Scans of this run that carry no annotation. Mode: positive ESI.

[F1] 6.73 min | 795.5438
strong (>30%): 184.0731 795.5443
medium (5-30%): 185.0757 207.0566 333.2378 464.2908
weak (<5%): 131.0720 132.0130 148.0090 334.2380 359.1865 476.2477 540.0068 746.4762

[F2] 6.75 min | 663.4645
strong (>30%): 663.4649
medium (5-30%): 184.0737
weak (<5%): 133.0843 333.2384

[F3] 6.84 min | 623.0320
strong (>30%): 477.9890 540.0071 558.0174 623.0318
medium (5-30%): 289.9436 311.2564 331.9554 351.9588 393.9705 413.9790 415.9725 455.9848 475.9940 541.0085

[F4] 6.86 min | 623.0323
strong (>30%): 477.9904 540.0075 558.0176 623.0334
medium (5-30%): 331.9547 351.9611 393.9699 413.9765 415.9726 455.9888 457.9825 475.9929 541.0110
weak (<5%): 289.9431

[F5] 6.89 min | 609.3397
strong (>30%): 609.3388
medium (5-30%): 165.0879 184.0739 311.2912
weak (<5%): 95.0506 101.0716 143.0831 144.9974 147.9994 199.0956 273.2118 373.1971 463.2500 481.3228

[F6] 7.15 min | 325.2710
strong (>30%): 325.2718
weak (<5%): 107.0860 109.1015 123.1118 158.1090 292.2258

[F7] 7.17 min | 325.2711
strong (>30%): 325.2715
weak (<5%): 95.0869 133.1024 173.9946 209.0797 229.1963 237.1180 321.1115

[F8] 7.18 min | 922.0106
strong (>30%): 922.0090
medium (5-30%): 184.0723
weak (<5%): 183.1337 321.9358 333.2549 447.3390 448.2968 465.2856 497.3260 531.2632 545.2420 552.3378 677.9844 790.0002

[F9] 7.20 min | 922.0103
strong (>30%): 922.0074
medium (5-30%): 184.0713
weak (<5%): 104.1087 185.0772 303.2247 393.1185 497.1387 565.9684 596.3276 677.9921 789.9858 804.3085 809.6964 868.5518

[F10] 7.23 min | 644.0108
strong (>30%): 333.2383
medium (5-30%): 104.1080 184.0712 277.2129 285.2581 334.2404 644.0184
weak (<5%): 109.0992 133.0901 219.1617 229.2038 628.3403

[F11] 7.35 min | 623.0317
strong (>30%): 477.9886 540.0065 558.0156 623.0324
medium (5-30%): 289.9432 331.9547 351.9590 393.9706 413.9764 415.9714 455.9871 457.9839 475.9947 541.0086

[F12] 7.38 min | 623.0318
strong (>30%): 477.9904 540.0060 558.0177 623.0323
medium (5-30%): 289.9429 331.9528 351.9590 353.9552 393.9692 413.9774 415.9719 455.9872 475.9933 541.0078

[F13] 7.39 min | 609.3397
strong (>30%): 609.3393
medium (5-30%): 184.0756
weak (<5%): 162.1330 164.9225 181.0867 185.0759 236.1008 320.2404 323.1878 497.3569

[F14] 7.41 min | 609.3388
strong (>30%): 609.3402
medium (5-30%): 184.0735 329.1744 347.1884 366.2002 607.3162
weak (<5%): 96.0975 123.0413 152.0697 199.0176 283.2641 346.1879 348.1963 607.3893

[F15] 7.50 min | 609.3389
strong (>30%): 609.3408
medium (5-30%): 184.0720 607.3539
weak (<5%): 163.0229 187.1482 464.1757 553.2329

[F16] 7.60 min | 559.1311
strong (>30%): 559.1301
medium (5-30%): 149.0567 178.1260 184.0726 223.0669 225.0424 227.0418 287.0118 300.0654 301.0588 355.0603 356.0833 357.0673 359.0680

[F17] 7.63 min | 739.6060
strong (>30%): 381.2987
medium (5-30%): 184.0738 382.3035

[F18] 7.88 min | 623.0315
strong (>30%): 477.9881 540.0057 558.0167 623.0320
medium (5-30%): 287.9489 289.9432 331.9530 351.9597 393.9704 413.9760 415.9735 455.9875 475.9930 541.0087

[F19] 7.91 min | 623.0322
strong (>30%): 477.9896 540.0059 558.0160 623.0319
medium (5-30%): 289.9443 331.9541 351.9597 393.9705 413.9766 415.9731 455.9883 457.9861 475.9928 541.0076

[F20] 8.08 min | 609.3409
strong (>30%): 609.3376
medium (5-30%): 184.0713 223.0682 225.0441 267.0038 285.0052 299.0609 304.0178 355.0694 356.0833 359.0220 371.1010 372.0979 607.3770

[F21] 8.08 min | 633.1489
strong (>30%): 633.1478
medium (5-30%): 184.0739 223.0643 225.0542 267.9935 285.0125 287.0094 301.0571 355.0786 356.0651 357.0681 358.0684 359.0293 631.4803

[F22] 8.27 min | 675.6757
strong (>30%): 184.0746 338.3428
medium (5-30%): 97.0970 159.1135 176.1506 185.0763 191.1798 254.2456 263.2472 303.3023 321.3223 339.3470 357.2054 490.2751

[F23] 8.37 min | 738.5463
strong (>30%): 738.5496
medium (5-30%): 184.0732
weak (<5%): 111.0869 230.1478 467.2854 481.2740 484.3163 577.5110 591.3659 735.4938 735.5258

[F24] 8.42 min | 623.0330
strong (>30%): 477.9891 540.0061 558.0161 623.0321
medium (5-30%): 289.9438 331.9524 351.9605 393.9700 413.9776 415.9727 455.9870 457.9833 475.9926 541.0103

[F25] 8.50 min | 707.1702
strong (>30%): 707.1698
medium (5-30%): 184.0716 223.0641 225.0642 285.0089 299.0655 300.0633 301.0640 355.0706 356.0685 357.0649 358.0667 359.0286 360.0262

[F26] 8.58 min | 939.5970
strong (>30%): 939.5942
medium (5-30%): 455.3093
weak (<5%): 184.0753 219.1735 305.9794 376.2306 415.1850 527.2911 528.3074

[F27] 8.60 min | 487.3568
strong (>30%): 277.1226
medium (5-30%): 259.1109 278.1248 319.1711

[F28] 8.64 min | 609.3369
strong (>30%): 609.3380
medium (5-30%): 105.0723 133.0930 173.1294 179.1389 189.1174 283.2745 350.2505 607.4030
weak (<5%): 151.0824 191.1392 282.2999 284.8976 287.0203

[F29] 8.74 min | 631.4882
strong (>30%): 349.2350 629.4744 631.4903
medium (5-30%): 184.0717 350.2386 351.2469 629.5516
weak (<5%): 153.0528 173.0201 173.1568 207.1452 363.1739 462.3127 628.4668

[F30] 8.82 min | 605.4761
strong (>30%): 349.2334 605.4755
medium (5-30%): 109.1009 177.1323 209.1162 249.1451 250.1455 277.2231 350.2425 351.2449 603.4347 603.5494
weak (<5%): 465.2737 602.4565

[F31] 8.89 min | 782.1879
strong (>30%): 184.0748 782.1877
medium (5-30%): 146.9825 223.0632 243.0913 286.9994 299.0685 300.0594 356.0644 357.0688 358.0666 359.0627 361.0246 372.1223

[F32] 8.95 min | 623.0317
strong (>30%): 477.9895 540.0059 558.0169 623.0327
medium (5-30%): 289.9419 331.9536 351.9603 393.9704 413.9754 415.9718 455.9873 457.9817 475.9952 541.0076

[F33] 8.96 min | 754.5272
strong (>30%): 337.2513 462.2672 463.2714
medium (5-30%): 126.0197 184.0746 208.0617 213.1606 227.1399 227.1768 241.1598 319.2454 338.2541 354.1655 464.2697

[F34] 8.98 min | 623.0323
strong (>30%): 477.9903 540.0058 558.0173 623.0318
medium (5-30%): 289.9442 331.9528 351.9608 393.9706 413.9769 415.9722 455.9872 457.9813 475.9938 541.0067

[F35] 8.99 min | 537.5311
strong (>30%): 262.2518 264.2686 282.2797
medium (5-30%): 109.0991 121.0989 236.2370 252.2687 265.2698 280.2638 281.2932 283.2815 299.3061 309.8109 365.1676

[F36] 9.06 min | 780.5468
strong (>30%): 184.0726 337.2542 462.2664
medium (5-30%): 126.0210 185.1281 201.1656 208.0641 209.1337 213.1657 227.1438 319.2441 338.2568 463.2707 464.2657

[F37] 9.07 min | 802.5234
strong (>30%): 184.0738
medium (5-30%): 148.0056 395.2610 484.2457 485.2505 486.2615 502.2612 503.2678 520.2685 521.2705 677.5098 678.5272 679.5195 802.5221

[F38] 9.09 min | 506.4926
strong (>30%): 250.2523 251.2541
medium (5-30%): 222.2183 238.2515 264.2679 268.2637 504.3321
weak (<5%): 137.1296 148.0055 201.0988 226.2277 239.2315 269.2672 280.2700

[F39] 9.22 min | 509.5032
strong (>30%): 226.2173 254.2476 282.2795 310.3130
medium (5-30%): 243.2421 253.2666 255.2512 271.2719 281.2907 283.2818 299.3058 309.3256 311.3145 327.3395

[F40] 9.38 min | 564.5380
strong (>30%): 262.2532 282.2799
medium (5-30%): 250.2515 251.2555 263.2566 264.2700 280.2651 281.2896 283.2794 309.3259 310.3084 327.3372
weak (<5%): 279.2329

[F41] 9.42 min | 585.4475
strong (>30%): 558.0121 585.4492
medium (5-30%): 177.1258 264.2639 280.2635 282.2769 309.3338 310.3108 474.3187 475.9933 559.0254 583.4330 583.4932
weak (<5%): 129.1047

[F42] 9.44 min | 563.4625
strong (>30%): 209.1170 237.1116 282.2788 310.3124
medium (5-30%): 163.1154 191.1105 210.1209 262.2553 264.2646 265.1825 311.3093 327.3407 517.4623 561.3985

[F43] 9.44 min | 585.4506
strong (>30%): 585.4503
medium (5-30%): 250.1797 264.2697 279.2746 282.2870 308.2876 310.3076 333.2485 393.9673 414.0044 529.3831 558.0226 583.4299 583.4775

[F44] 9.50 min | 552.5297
strong (>30%): 250.2527 251.2573 550.6298
medium (5-30%): 177.0964 238.2545 264.2691 268.2617
weak (<5%): 123.1183 220.1059 269.2664 278.2886 279.2857

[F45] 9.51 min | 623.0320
strong (>30%): 477.9888 540.0057 558.0164 623.0315
medium (5-30%): 289.9436 331.9539 351.9601 393.9700 413.9757 415.9726 455.9872 475.9935 478.9889 541.0063

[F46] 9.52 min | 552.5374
strong (>30%): 250.2505 550.6284
medium (5-30%): 109.1035 236.2339 238.2508 240.2376 251.2563 264.2719 268.2640 269.2720 280.2668 282.2799 299.3458
weak (<5%): 298.3499

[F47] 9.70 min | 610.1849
strong (>30%): 167.0555 239.0944 285.0100 299.0612 303.0207 355.0711 356.0728 418.9964
medium (5-30%): 240.0944 286.0114 300.0606 344.9731 373.0735 415.0358

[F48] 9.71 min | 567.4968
strong (>30%): 282.2784 310.3098 567.4980
medium (5-30%): 196.1223 281.2953 283.2846 299.3089 300.3036 311.3128 327.3361 328.3439 565.4758
weak (<5%): 130.1232 317.1844

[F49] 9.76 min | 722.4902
strong (>30%): 495.2652 551.3281 552.3319 607.3905 608.3937 663.4533
medium (5-30%): 439.2029 496.2685 553.3354 609.3967 664.4566 685.4347
weak (<5%): 497.2729 665.4615

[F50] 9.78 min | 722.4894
strong (>30%): 495.2656 551.3272 552.3315 607.3896 663.4537
medium (5-30%): 439.2028 496.2682 497.2717 553.3340 608.3929 609.3958 664.4565 685.4341
weak (<5%): 440.2056

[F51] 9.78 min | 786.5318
strong (>30%): 124.0872 495.2661 551.3257 607.3906
medium (5-30%): 125.0837 184.0735 439.1985 496.2660 552.3338 608.3942 663.4525 664.4600
weak (<5%): 665.4633

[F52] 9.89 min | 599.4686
strong (>30%): 599.4629
medium (5-30%): 113.0806 347.1839
weak (<5%): 165.0884 193.1275 597.5313

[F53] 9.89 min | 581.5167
strong (>30%): 581.5123
medium (5-30%): 139.1095 193.1155 240.0418 247.1786 280.2604 283.2889 310.3079 518.4653 579.3528

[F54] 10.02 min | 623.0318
strong (>30%): 477.9885 540.0053 558.0166 623.0309
medium (5-30%): 289.9445 331.9534 351.9583 393.9695 413.9772 415.9728 455.9875 457.9821 475.9941 541.0090

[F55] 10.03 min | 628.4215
strong (>30%): 572.3754 573.3804 574.3689 588.4013
medium (5-30%): 265.0750 277.0750 311.0797 338.1047 529.3166 530.3262 531.3225 532.3255 585.3860 587.3916

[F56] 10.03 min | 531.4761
strong (>30%): 107.0498 149.0605 163.1144
medium (5-30%): 108.0548 143.0829 150.0614 177.1255 189.0921 205.1218 219.1781 515.4482 516.4568
weak (<5%): 104.0770 167.0716

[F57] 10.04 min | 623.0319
strong (>30%): 477.9905 540.0066 558.0179 623.0325
medium (5-30%): 289.9431 331.9552 351.9597 393.9711 413.9777 415.9731 455.9868 457.9828 475.9942 541.0090

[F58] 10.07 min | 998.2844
strong (>30%): 299.0615 355.0708 356.0711 359.0283 371.1023 429.0902
medium (5-30%): 223.0644 285.0092 300.0629 357.0678 360.0280 372.0997 373.0905 445.1207

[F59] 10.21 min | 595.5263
strong (>30%): 595.5234
medium (5-30%): 180.1808 181.0523 193.0888 210.0978 283.2579 310.3142 311.2951 327.3315 593.5067

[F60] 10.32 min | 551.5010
strong (>30%): 551.4983
medium (5-30%): 109.1074 116.0357 295.3134 298.3522 493.9974
weak (<5%): 208.0321 280.2632 296.3383

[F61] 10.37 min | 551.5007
strong (>30%): 551.4993
weak (<5%): 282.2678 298.3482 317.1685

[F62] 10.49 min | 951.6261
strong (>30%): 951.6239
medium (5-30%): 317.1534 318.1567 373.2126 374.2222 431.2946
weak (<5%): 549.3726

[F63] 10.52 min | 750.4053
strong (>30%): 709.3798 710.3818 711.3787
medium (5-30%): 712.3820

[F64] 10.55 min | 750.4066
strong (>30%): 709.3804 710.3836 711.3801
medium (5-30%): 712.3814

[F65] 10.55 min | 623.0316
strong (>30%): 477.9908 540.0054 558.0173 623.0325
medium (5-30%): 289.9450 331.9533 353.9538 393.9699 413.9787 415.9727 455.9861 457.9813 475.9970 541.0104

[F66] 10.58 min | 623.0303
strong (>30%): 477.9901 540.0068 558.0164 623.0338
medium (5-30%): 289.9460 329.9605 351.9623 353.9637 393.9703 413.9764 415.9732 455.9916 475.9943 541.0099

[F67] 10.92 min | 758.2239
strong (>30%): 167.0532 225.0450 239.0946 299.0622 359.0252 415.0383
medium (5-30%): 149.0469 240.0984 300.0622 301.0558 344.9788 355.0689 360.0298 429.0914

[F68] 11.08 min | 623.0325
strong (>30%): 477.9867 540.0095 623.0333
medium (5-30%): 309.9506 331.9571 333.9492 351.9593 393.9721 413.9751 415.9723 455.9861 475.9951 558.0175 621.4141

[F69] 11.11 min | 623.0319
strong (>30%): 477.9881 540.0076 558.0126 623.0323
medium (5-30%): 331.9610 333.9471 353.9570 393.9711 395.9685 413.9779 415.9692 455.9841 475.9939 541.0093

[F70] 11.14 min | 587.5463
strong (>30%): 587.5450
medium (5-30%): 404.0538
weak (<5%): 224.0934 283.2620 453.3602

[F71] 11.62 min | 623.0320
strong (>30%): 475.9989 477.9910 540.0056 558.0179 623.0317
medium (5-30%): 289.9398 331.9602 351.9624 393.9704 413.9743 415.9741 455.9893 541.0175 621.4178

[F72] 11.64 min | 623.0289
strong (>30%): 393.9698 413.9805 477.9921 540.0096 558.0228 623.0334
medium (5-30%): 291.9435 329.9544 351.9583 415.9738 455.9881 475.9980 541.0062 620.4453

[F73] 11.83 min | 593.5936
strong (>30%): 310.3120
medium (5-30%): 107.9667 309.3237 311.3123 327.3384 328.3379

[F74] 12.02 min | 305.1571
strong (>30%): 305.1560
medium (5-30%): 303.1473
weak (<5%): 169.0844

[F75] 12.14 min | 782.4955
strong (>30%): 526.2557 782.4987
medium (5-30%): 148.0017 218.9165 486.2654 527.2587 528.2497
weak (<5%): 123.9455 244.1089 258.1584 359.1649 464.2942 504.2786 661.5146

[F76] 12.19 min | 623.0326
strong (>30%): 477.9889 540.0052 623.0327
medium (5-30%): 216.9245 226.9509 289.9471 290.9268 393.9706 395.9622 415.9728 455.9809 475.9934 478.9874 558.0134

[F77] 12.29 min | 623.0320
strong (>30%): 477.9906 540.0055 558.0169 623.0326
medium (5-30%): 289.9421 331.9546 351.9605 393.9706 413.9757 415.9742 455.9869 457.9819 475.9922 541.0079

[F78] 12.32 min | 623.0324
strong (>30%): 477.9913 540.0067 558.0162 623.0317
medium (5-30%): 289.9439 331.9565 351.9600 353.9548 393.9721 413.9777 415.9715 455.9848 475.9948 541.0087

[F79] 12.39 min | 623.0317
strong (>30%): 477.9894 540.0063 623.0322
medium (5-30%): 331.9538 351.9585 373.9648 393.9713 413.9784 415.9718 455.9845 457.9838 475.9929 541.0070 558.0160

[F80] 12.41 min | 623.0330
strong (>30%): 477.9883 540.0058 558.0173 623.0327
medium (5-30%): 289.9421 331.9520 351.9612 393.9713 413.9758 415.9725 455.9866 457.9837 475.9933 541.0079

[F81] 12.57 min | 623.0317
strong (>30%): 477.9895 540.0056 558.0169 623.0325
medium (5-30%): 289.9445 331.9535 351.9595 393.9707 413.9774 415.9726 455.9881 457.9813 475.9928 541.0115

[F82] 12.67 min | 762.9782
strong (>30%): 540.0082 602.0229 677.9702 695.9738 721.9522 739.9551
medium (5-30%): 266.9123 519.9932 622.0291 655.9635 676.9728 693.9517 696.9882 722.9631

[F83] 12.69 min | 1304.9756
strong (>30%): 701.9584 703.9604
medium (5-30%): 193.0449 622.0316 683.9545 685.9625 702.9631 704.9617 711.9639 724.9799 1304.9747
weak (<5%): 230.8891 851.9039

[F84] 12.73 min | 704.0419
strong (>30%): 644.0089
medium (5-30%): 248.8996 266.9085 521.3505 576.5112 582.0154 602.0175 606.1041 622.0356 645.0107 646.0272
weak (<5%): 113.9648 522.6523

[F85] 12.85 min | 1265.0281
strong (>30%): 644.0088
medium (5-30%): 622.0350 623.0201 645.0096 705.9820

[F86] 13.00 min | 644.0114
strong (>30%): 644.0089
medium (5-30%): 518.0205 582.0105 602.0211 622.0341
weak (<5%): 512.6127

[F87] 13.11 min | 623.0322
strong (>30%): 477.9890 540.0069 558.0174 623.0324
medium (5-30%): 289.9454 331.9530 351.9611 393.9708 413.9760 415.9735 455.9878 457.9840 475.9928 541.0090

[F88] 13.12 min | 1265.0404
strong (>30%): 644.0056
medium (5-30%): 622.0234 645.0217 646.0246 1037.0507

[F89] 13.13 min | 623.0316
strong (>30%): 477.9886 540.0053 558.0162 623.0313
medium (5-30%): 289.9433 331.9535 351.9599 393.9701 413.9751 415.9721 455.9868 457.9816 475.9941 541.0081

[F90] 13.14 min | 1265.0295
strong (>30%): 644.0122
medium (5-30%): 622.0290 645.0071

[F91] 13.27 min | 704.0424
strong (>30%): 644.0092
medium (5-30%): 602.0327 622.0502 645.0128 646.0185 677.9901
weak (<5%): 538.0090

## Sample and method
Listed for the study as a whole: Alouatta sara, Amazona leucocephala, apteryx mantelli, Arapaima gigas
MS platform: maXis
Sample: extract: methanol, 6x diluted; method: Kinetex Polar C18, qTOF maXis, positive mode
Title: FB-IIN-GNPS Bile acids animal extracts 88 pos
